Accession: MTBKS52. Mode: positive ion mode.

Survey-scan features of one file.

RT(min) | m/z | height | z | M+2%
14.60 | 495.464 | 1.1e1 | - | -
14.60 | 117.959 | 8.5e0 | - | -
14.60 | 565.541 | 8.1e0 | - | -
14.60 | 141.984 | 4.9e1 | - | -
14.60 | 186.983 | 3.6e1 | - | -
14.60 | 504.447 | 1.2e1 | - | -
14.60 | 182.191 | 1.2e1 | - | -
14.60 | 188.983 | 9.9e0 | - | -
14.61 | 178.996 | 8.1e0 | - | -
14.62 | 467.275 | 1.7e1 | - | -
14.62 | 114.015 | 1.4e1 | - | -
14.62 | 101.966 | 1.0e1 | - | -
14.62 | 100.956 | 9.2e0 | - | -
14.63 | 483.260 | 1.4e1 | - | -
14.63 | 540.545 | 1.1e1 | - | -
14.63 | 456.458 | 1.0e1 | - | -
14.64 | 113.015 | 3.8e1 | - | -
14.64 | 182.960 | 2.8e1 | - | -
14.64 | 115.967 | 2.7e1 | - | -
14.64 | 632.605 | 1.6e1 | - | -
14.64 | 399.300 | 8.1e0 | - | -
14.65 | 575.536 | 1.2e1 | - | -
14.65 | 541.197 | 3.4e1 | - | -
14.65 | 117.963 | 1.1e1 | - | -
14.65 | 613.200 | 1.0e1 | - | -
14.65 | 528.541 | 9.6e0 | - | -
14.65 | 391.272 | 8.1e0 | - | -
14.66 | 256.262 | 5.1e1 | - | -
14.66 | 270.095 | 3.4e1 | - | -
14.66 | 100.010 | 2.2e1 | - | -
14.66 | 540.179 | 1.3e1 | - | -
14.66 | 167.985 | 9.1e0 | - | -
14.67 | 101.511 | 9.8e0 | - | -
14.68 | 576.529 | 1.7e1 | - | -
14.68 | 454.434 | 8.1e0 | - | -
14.68 | 658.497 | 6.1e0 | - | -
14.69 | 536.521 | 1.5e1 | - | -
14.69 | 687.120 | 1.4e1 | - | -
14.69 | 436.372 | 1.1e1 | - | -
14.70 | 141.984 | 4.1e1 | - | -
14.70 | 241.882 | 2.1e1 | - | -
14.70 | 580.587 | 1.9e1 | - | -
14.70 | 641.117 | 1.4e1 | - | -
14.70 | 244.887 | 1.3e1 | - | -
14.71 | 223.989 | 2.5e1 | - | -
14.71 | 608.605 | 1.7e1 | - | -
14.71 | 534.502 | 1.3e1 | - | -
14.71 | 664.637 | 1.3e1 | - | -
14.71 | 508.490 | 1.2e1 | - | -
14.71 | 466.261 | 4.1e1 | - | -
14.71 | 638.303 | 3.5e1 | - | -
14.71 | 650.637 | 1.0e1 | - | -
14.71 | 149.024 | 7.1e0 | - | -
14.72 | 245.878 | 3.3e1 | - | -
14.72 | 100.012 | 2.1e1 | - | -
14.72 | 302.981 | 1.7e1 | - | -
14.72 | 336.303 | 7.1e0 | - | -
14.74 | 566.566 | 2.1e1 | - | -
14.74 | 480.436 | 1.5e1 | - | -
14.75 | 622.629 | 2.0e1 | - | -
14.75 | 543.199 | 1.0e1 | - | -
14.76 | 480.452 | 1.7e1 | - | -
14.76 | 467.265 | 1.6e1 | - | -
14.76 | 496.466 | 1.4e1 | - | -
14.76 | 101.008 | 1.3e1 | - | -
14.76 | 156.999 | 8.1e0 | - | -
14.76 | 270.092 | 3.8e1 | - | -
14.76 | 182.965 | 3.5e1 | - | -
14.76 | 620.608 | 1.7e1 | - | -
14.76 | 562.512 | 1.5e1 | - | -
14.76 | 545.408 | 7.1e0 | - | -
14.76 | 100.961 | 7.1e0 | - | -
14.77 | 520.474 | 1.8e1 | - | -
14.77 | 137.969 | 1.3e1 | - | -
14.78 | 138.979 | 1.3e1 | - | -
14.79 | 506.459 | 1.7e1 | - | -
14.79 | 314.276 | 1.2e1 | - | -
14.79 | 521.227 | 1.1e1 | - | -
14.79 | 456.447 | 9.1e0 | - | -
14.80 | 506.254 | 2.4e1 | - | -
14.80 | 483.263 | 2.1e1 | - | -
14.80 | 576.555 | 1.6e1 | - | -
14.80 | 589.566 | 7.4e0 | - | -
14.80 | 651.655 | 6.3e0 | - | -
14.81 | 638.651 | 1.9e1 | - | -
14.81 | 562.529 | 1.6e1 | - | -
14.82 | 592.571 | 2.3e1 | - | -
14.82 | 467.277 | 2.3e1 | - | -
14.82 | 636.613 | 1.6e1 | - | -
14.82 | 538.188 | 7.1e0 | - | -
14.82 | 522.500 | 1.4e1 | - | -
14.82 | 614.469 | 1.4e1 | - | -
14.82 | 546.492 | 1.3e1 | - | -
14.82 | 258.903 | 8.1e0 | - | -
14.83 | 101.072 | 3.2e1 | - | -
14.83 | 576.538 | 1.8e1 | - | -
14.83 | 137.966 | 1.2e1 | - | -
14.84 | 270.095 | 5.5e1 | - | -
14.84 | 466.264 | 4.9e1 | - | -
14.84 | 115.962 | 2.7e1 | - | -
14.84 | 538.530 | 2.2e1 | - | -
14.84 | 156.993 | 1.6e1 | - | -
14.84 | 498.499 | 1.3e1 | - | -
14.84 | 484.374 | 1.2e1 | - | -
14.84 | 485.488 | 9.4e0 | - | -
14.85 | 165.994 | 2.1e1 | - | -
14.85 | 101.510 | 1.4e1 | - | -
14.85 | 101.962 | 9.1e0 | - | -
14.86 | 245.883 | 4.2e1 | - | -
14.86 | 580.581 | 1.7e1 | - | -
14.86 | 125.963 | 1.2e1 | - | -
14.87 | 594.582 | 2.3e1 | - | -
14.87 | 508.481 | 1.9e1 | - | -
14.87 | 539.523 | 1.2e1 | - | -
14.87 | 567.563 | 1.1e1 | - | -
14.87 | 495.473 | 8.1e0 | - | -
14.87 | 270.606 | 1.7e1 | - | -
14.87 | 113.964 | 1.0e1 | - | -
14.87 | 589.554 | 8.1e0 | - | -
14.88 | 110.018 | 1.8e1 | - | -
14.88 | 634.613 | 1.7e1 | - | -
14.88 | 605.572 | 1.3e1 | - | -
14.89 | 100.961 | 1.5e1 | - | -
14.89 | 521.474 | 1.0e1 | - | -
14.89 | 498.396 | 9.9e0 | - | -
14.90 | 514.513 | 1.0e1 | - | -
14.91 | 541.182 | 5.3e1 | - | -
14.91 | 550.532 | 2.6e1 | - | -
14.91 | 622.614 | 1.9e1 | - | -
14.91 | 526.525 | 1.8e1 | - | -
14.91 | 674.641 | 1.1e1 | - | -
14.92 | 182.962 | 4.3e1 | - | -
14.92 | 665.663 | 1.2e1 | - | -
14.92 | 547.494 | 1.0e1 | - | -
14.93 | 165.990 | 2.5e1 | - | -
14.93 | 290.609 | 1.9e1 | - | -
14.93 | 565.523 | 1.2e1 | - | -
14.93 | 466.262 | 4.6e1 | - | -
14.93 | 522.503 | 1.7e1 | - | -
14.93 | 146.985 | 1.7e1 | - | -
14.93 | 582.597 | 1.6e1 | - | -
14.93 | 270.598 | 1.2e1 | - | -
14.93 | 125.972 | 1.1e1 | - | -
14.93 | 201.980 | 1.0e1 | - | -
14.94 | 578.558 | 1.9e1 | - | -
14.94 | 648.636 | 1.5e1 | - | -
14.94 | 581.583 | 1.2e1 | - | -
14.95 | 453.783 | 1.9e1 | - | -
14.95 | 187.974 | 9.1e0 | - | -
14.96 | 662.641 | 1.9e1 | - | -
14.96 | 593.576 | 1.7e1 | - | -
14.96 | 484.484 | 1.6e1 | - | -
14.96 | 536.172 | 1.2e1 | - | -
14.97 | 102.129 | 1.2e1 | - | -
14.98 | 245.884 | 4.5e1 | - | -
14.98 | 639.133 | 2.4e1 | - | -
14.98 | 620.621 | 2.3e1 | - | -
14.98 | 622.619 | 1.8e1 | - | -
14.98 | 636.636 | 1.6e1 | - | -
14.98 | 302.969 | 1.5e1 | - | -
14.98 | 575.513 | 1.4e1 | - | -
14.99 | 607.583 | 2.0e1 | - | -
14.99 | 380.337 | 1.3e1 | - | -
14.99 | 224.986 | 1.2e1 | - | -
15.00 | 313.267 | 5.4e1 | - | -
15.00 | 467.267 | 1.7e1 | - | -
15.00 | 551.519 | 1.3e1 | - | -
15.01 | 507.264 | 3.3e1 | - | -
15.01 | 424.361 | 1.9e1 | - | -
15.01 | 605.582 | 1.4e1 | - | -
15.01 | 487.343 | 1.1e1 | - | -
15.02 | 620.609 | 3.0e1 | - | -
15.02 | 138.977 | 2.6e1 | - | -
15.02 | 552.534 | 2.3e1 | - | -
15.02 | 518.473 | 1.6e1 | - | -
15.02 | 246.874 | 1.3e1 | - | -
15.03 | 311.264 | 3.9e1 | - | -
15.03 | 506.252 | 3.0e1 | - | -
15.03 | 113.969 | 1.8e1 | - | -
15.03 | 337.168 | 1.8e1 | - | -
15.03 | 101.964 | 1.4e1 | - | -
15.04 | 186.983 | 4.7e1 | - | -
15.04 | 101.070 | 4.5e1 | - | -
15.04 | 453.781 | 2.9e1 | - | -
15.04 | 506.458 | 2.5e1 | - | -
15.04 | 533.481 | 1.3e1 | - | -
15.04 | 647.632 | 1.3e1 | - | -
15.04 | 541.551 | 9.1e0 | - | -
15.04 | 582.585 | 2.7e1 | - | -
15.04 | 568.585 | 2.4e1 | - | -
15.04 | 285.913 | 1.5e1 | - | -
15.05 | 510.503 | 2.9e1 | - | -
15.05 | 648.634 | 1.7e1 | - | -
15.05 | 642.472 | 1.6e1 | - | -
15.05 | 628.566 | 1.3e1 | - | -
15.06 | 284.909 | 3.8e1 | - | -
15.06 | 618.600 | 2.1e1 | - | -
15.07 | 448.253 | 3.9e1 | - | -
15.07 | 520.490 | 2.4e1 | - | -
15.07 | 494.820 | 1.8e1 | - | -
15.07 | 623.633 | 1.7e1 | - | -
15.07 | 185.985 | 1.1e1 | - | -
15.08 | 142.988 | 3.4e1 | - | -
15.08 | 592.577 | 2.9e1 | - | -
15.08 | 574.534 | 2.1e1 | - | -
15.08 | 537.508 | 1.9e1 | - | -
15.08 | 125.967 | 1.6e1 | - | -
15.08 | 102.506 | 9.7e0 | - | -
15.08 | 443.330 | 9.1e0 | - | -
15.09 | 552.542 | 3.0e1 | - | -
15.09 | 610.625 | 2.1e1 | - | -
15.09 | 518.452 | 1.9e1 | - | -
15.09 | 506.476 | 1.8e1 | - | -
15.09 | 682.137 | 1.4e1 | - | -
15.09 | 385.285 | 1.0e1 | - | -
15.09 | 245.880 | 4.9e1 | - | -
15.09 | 507.259 | 4.3e1 | - | -
15.09 | 146.981 | 2.8e1 | - | -
15.09 | 554.564 | 2.4e1 | - | -
15.09 | 156.992 | 1.9e1 | - | -
15.09 | 113.971 | 1.7e1 | - | -
15.09 | 715.193 | 1.6e1 | - | -
15.10 | 580.567 | 3.6e1 | - | -
15.10 | 508.481 | 2.3e1 | - | -
15.10 | 652.675 | 1.8e1 | - | -
15.10 | 271.096 | 1.2e1 | - | -
15.11 | 606.581 | 2.8e1 | - | -
15.11 | 546.498 | 1.9e1 | - | -
15.11 | 684.634 | 8.1e0 | - | -
15.12 | 588.548 | 2.3e1 | - | -
15.12 | 645.603 | 1.4e1 | - | -
15.13 | 506.244 | 3.5e1 | - | -
15.13 | 608.601 | 3.0e1 | - | -
15.13 | 178.992 | 1.5e1 | - | -
15.13 | 493.446 | 8.1e0 | - | -
15.14 | 142.988 | 3.7e1 | - | -
15.14 | 634.625 | 2.8e1 | - | -
15.14 | 590.553 | 2.8e1 | - | -
15.14 | 114.016 | 2.6e1 | - | -
15.14 | 596.599 | 2.5e1 | - | -
15.14 | 620.599 | 2.4e1 | - | -
15.14 | 624.640 | 2.3e1 | - | -
15.14 | 519.458 | 1.3e1 | - | -
15.14 | 452.392 | 1.2e1 | - | -
15.14 | 100.959 | 2.3e1 | - | -
15.14 | 577.552 | 1.9e1 | - | -
15.14 | 600.547 | 1.9e1 | - | -
15.14 | 137.969 | 1.7e1 | - | -
15.14 | 528.546 | 1.4e1 | - | -
15.14 | 545.205 | 6.1e0 | - | -
15.15 | 582.580 | 3.2e1 | - | -
15.15 | 578.562 | 2.8e1 | - | -
15.15 | 158.978 | 2.3e1 | - | -
15.15 | 111.279 | 1.4e1 | - | -
15.15 | 692.694 | 1.2e1 | - | -
15.16 | 338.342 | 3.2e1 | - | -
15.16 | 453.789 | 3.2e1 | 1 | -
15.16 | 113.965 | 1.9e1 | - | -
15.16 | 103.957 | 1.8e1 | - | -
15.16 | 385.293 | 1.0e1 | - | -
15.17 | 536.509 | 4.0e1 | - | -
15.17 | 566.567 | 3.5e1 | - | -
15.17 | 548.508 | 2.9e1 | - | -
15.17 | 522.500 | 2.7e1 | 1 | -
15.17 | 640.565 | 1.2e1 | - | -
15.17 | 131.532 | 8.1e0 | - | -
15.17 | 109.518 | 7.7e0 | - | -
15.18 | 165.991 | 4.9e1 | - | -
15.18 | 223.988 | 4.7e1 | - | -
15.18 | 550.541 | 3.3e1 | - | -
15.18 | 607.592 | 2.3e1 | - | -
15.18 | 716.185 | 1.2e1 | - | -
15.19 | 145.956 | 4.9e1 | - | -
15.19 | 552.549 | 3.8e1 | - | -
15.19 | 256.913 | 2.8e1 | - | -
15.19 | 508.477 | 2.7e1 | - | -
15.19 | 114.018 | 2.4e1 | - | -
15.19 | 623.629 | 1.7e1 | - | -
15.19 | 688.660 | 1.6e1 | - | -
15.19 | 207.019 | 1.3e1 | - | -
15.19 | 124.962 | 1.2e1 | - | -
15.19 | 694.715 | 9.1e0 | - | -
15.20 | 101.508 | 4.3e1 | - | -
15.20 | 602.564 | 2.6e1 | - | -
15.20 | 702.678 | 1.2e1 | - | -
15.20 | 112.278 | 8.1e0 | - | -
15.20 | 186.977 | 5.3e1 | - | -
15.20 | 548.520 | 3.2e1 | - | -
15.20 | 646.622 | 3.1e1 | - | -
15.20 | 482.468 | 2.3e1 | - | -
15.21 | 566.557 | 4.1e1 | - | -
15.21 | 594.591 | 3.4e1 | - | -
15.21 | 648.628 | 3.3e1 | - | -
15.21 | 534.496 | 3.2e1 | - | -
15.21 | 574.531 | 2.5e1 | - | -
15.21 | 621.616 | 2.0e1 | - | -
15.21 | 536.188 | 9.1e0 | - | -
15.22 | 245.883 | 4.1e1 | - | -
15.22 | 114.014 | 2.7e1 | - | -
15.22 | 480.444 | 2.4e1 | - | -
15.22 | 639.665 | 1.1e1 | - | -
15.23 | 525.506 | 2.3e1 | - | -
15.23 | 628.566 | 2.1e1 | - | -
15.23 | 117.963 | 2.0e1 | - | -
15.23 | 650.631 | 1.9e1 | - | -
15.23 | 103.959 | 1.8e1 | - | -
15.23 | 605.570 | 1.7e1 | - | -
15.23 | 101.966 | 1.6e1 | - | -
15.23 | 454.450 | 8.1e0 | - | -
15.24 | 550.529 | 4.5e1 | - | -
15.24 | 284.907 | 3.4e1 | - | -
15.24 | 520.481 | 2.9e1 | - | -
15.24 | 511.495 | 2.6e1 | - | -
15.24 | 575.520 | 1.5e1 | - | -
15.24 | 603.555 | 1.4e1 | - | -
15.25 | 664.677 | 2.2e1 | - | -
15.25 | 484.483 | 2.1e1 | - | -
15.25 | 522.497 | 3.9e1 | - | -
15.25 | 524.517 | 3.4e1 | - | -
15.25 | 576.534 | 2.8e1 | - | -
15.25 | 618.590 | 2.8e1 | - | -
15.25 | 619.610 | 1.9e1 | - | -
15.25 | 167.988 | 1.8e1 | - | -
15.25 | 570.475 | 1.6e1 | - | -
15.25 | 102.507 | 1.5e1 | - | -
15.25 | 401.291 | 1.1e1 | - | -
15.26 | 622.617 | 3.7e1 | - | -
15.26 | 110.019 | 2.9e1 | - | -
15.26 | 652.656 | 2.1e1 | - | -
15.26 | 595.576 | 1.9e1 | - | -
15.27 | 101.010 | 4.0e1 | - | -
15.27 | 604.572 | 3.2e1 | - | -
15.27 | 674.638 | 2.8e1 | - | -
15.27 | 560.509 | 2.6e1 | - | -
15.27 | 494.470 | 2.3e1 | - | -
15.27 | 533.487 | 1.1e1 | - | -
15.28 | 548.512 | 3.9e1 | - | -
15.28 | 518.464 | 1.8e1 | - | -
15.28 | 569.573 | 1.8e1 | - | -
15.28 | 448.257 | 1.6e1 | - | -
15.28 | 714.662 | 1.4e1 | - | -
15.28 | 507.469 | 1.2e1 | - | -
15.29 | 223.991 | 3.7e1 | - | -
15.29 | 574.519 | 3.0e1 | - | -
15.29 | 607.589 | 2.7e1 | - | -
15.29 | 498.489 | 2.0e1 | - | -
15.29 | 528.537 | 1.5e1 | - | -
15.29 | 113.514 | 1.3e1 | - | -
15.30 | 245.878 | 4.9e1 | - | -
15.30 | 564.541 | 4.3e1 | - | -
15.30 | 576.545 | 2.7e1 | - | -
15.30 | 110.022 | 1.9e1 | - | -
15.31 | 284.910 | 4.4e1 | - | -
15.31 | 551.526 | 2.2e1 | - | -
15.31 | 449.269 | 1.7e1 | - | -
15.31 | 547.501 | 1.7e1 | - | -
15.31 | 645.612 | 1.4e1 | - | -
15.31 | 500.505 | 1.0e1 | - | -
15.31 | 578.561 | 3.9e1 | - | -
15.31 | 662.646 | 3.4e1 | - | -
15.31 | 633.615 | 2.2e1 | - | -
15.31 | 651.645 | 2.1e1 | - | -
15.31 | 642.594 | 2.1e1 | - | -
15.31 | 609.612 | 2.0e1 | - | -
15.31 | 125.976 | 9.7e0 | - | -
15.31 | 124.089 | 8.1e0 | - | -
15.32 | 630.591 | 2.3e1 | - | -
15.32 | 635.637 | 1.8e1 | - | -
15.33 | 574.526 | 3.6e1 | - | -
15.33 | 526.529 | 3.5e1 | - | -
15.33 | 496.479 | 3.0e1 | - | -
15.33 | 371.108 | 1.6e1 | - | -
15.34 | 646.617 | 3.5e1 | - | -
15.34 | 624.640 | 2.6e1 | - | -
15.34 | 589.554 | 1.9e1 | - | -
15.34 | 207.018 | 1.2e1 | - | -
15.35 | 588.540 | 3.4e1 | - | -
15.35 | 100.964 | 2.1e1 | - | -
15.35 | 244.888 | 2.1e1 | - | -
15.36 | 165.993 | 4.2e1 | - | -
15.36 | 494.808 | 2.8e1 | - | -
15.36 | 635.619 | 2.0e1 | - | -
15.36 | 583.597 | 1.8e1 | - | -
15.36 | 117.960 | 2.1e1 | - | -
15.36 | 688.666 | 1.8e1 | - | -
15.37 | 524.509 | 3.8e1 | - | -
15.37 | 582.581 | 3.5e1 | - | -
15.37 | 512.510 | 3.3e1 | - | -
15.37 | 602.563 | 3.2e1 | - | -
15.37 | 579.570 | 2.5e1 | - | -
15.37 | 605.573 | 2.1e1 | - | -
15.37 | 158.968 | 1.9e1 | - | -
15.37 | 626.647 | 1.4e1 | - | -
15.38 | 142.989 | 3.4e1 | - | -
15.38 | 652.669 | 2.8e1 | - | -
15.38 | 603.551 | 1.8e1 | - | -
15.38 | 111.279 | 7.1e0 | - | -
15.39 | 115.965 | 5.3e1 | - | -
15.39 | 552.541 | 4.7e1 | - | -
15.39 | 541.192 | 3.1e1 | - | -
